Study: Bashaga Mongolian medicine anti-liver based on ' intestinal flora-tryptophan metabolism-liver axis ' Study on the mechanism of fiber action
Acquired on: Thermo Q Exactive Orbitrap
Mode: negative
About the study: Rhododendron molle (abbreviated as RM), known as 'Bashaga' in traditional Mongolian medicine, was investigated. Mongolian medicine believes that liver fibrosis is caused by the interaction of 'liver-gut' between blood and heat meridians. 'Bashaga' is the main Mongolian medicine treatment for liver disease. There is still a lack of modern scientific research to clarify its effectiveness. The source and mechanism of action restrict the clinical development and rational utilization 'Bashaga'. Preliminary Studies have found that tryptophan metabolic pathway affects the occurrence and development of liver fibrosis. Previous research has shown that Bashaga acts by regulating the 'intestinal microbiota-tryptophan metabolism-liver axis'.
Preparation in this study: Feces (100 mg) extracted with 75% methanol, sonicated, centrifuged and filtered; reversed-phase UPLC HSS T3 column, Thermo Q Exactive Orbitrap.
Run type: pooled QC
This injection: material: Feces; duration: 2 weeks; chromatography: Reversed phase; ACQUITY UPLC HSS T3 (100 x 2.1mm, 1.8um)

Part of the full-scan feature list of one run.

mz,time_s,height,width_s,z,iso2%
459.347,489,3.4e4,13,-,-
481.259,489,3.4e4,24,-,-
489.322,489,3.0e4,13,-,-
232.931,489,2.8e4,44,-,-
192.932,489,2.3e4,24,-,-
129.018,489,2.2e4,15,-,-
499.364,491,1.1e5,9,1,-
465.786,491,4.8e4,33,-,-
433.296,491,4.1e4,20,-,-
709.400,491,3.8e4,20,-,-
310.864,491,3.1e4,33,-,-
247.899,491,2.6e4,41,-,-
227.935,491,2.5e4,24,-,-
390.870,491,2.4e4,30,-,-
621.437,493,4.0e5,28,1,-
554.346,493,3.0e5,9,1,-
475.327,493,3.0e5,7,-,-
568.217,493,1.8e5,9,-,-
606.191,493,1.6e5,9,-,-
483.311,493,1.4e5,7,-,-
592.362,493,1.3e5,9,-,-
337.238,493,1.3e5,13,-,-
329.215,493,9.5e4,22,-,-
241.793,493,5.9e4,44,-,-
348.859,493,4.1e4,54,-,-
296.736,493,4.1e4,44,-,-
197.906,493,4.1e4,15,-,-
511.310,493,3.9e4,26,-,-
611.408,493,3.8e4,24,-,-
395.781,493,3.7e4,30,-,-
228.904,493,3.7e4,33,-,-
321.243,493,3.7e4,22,-,-
536.168,493,3.4e4,37,-,-
345.244,493,3.4e4,11,-,-
116.923,493,3.2e4,13,-,-
170.870,493,2.9e4,37,-,-
299.919,493,2.4e4,22,-,-
138.019,493,2.3e4,24,-,-
344.865,493,2.2e4,18,-,-
116.920,495,2.9e5,39,-,-
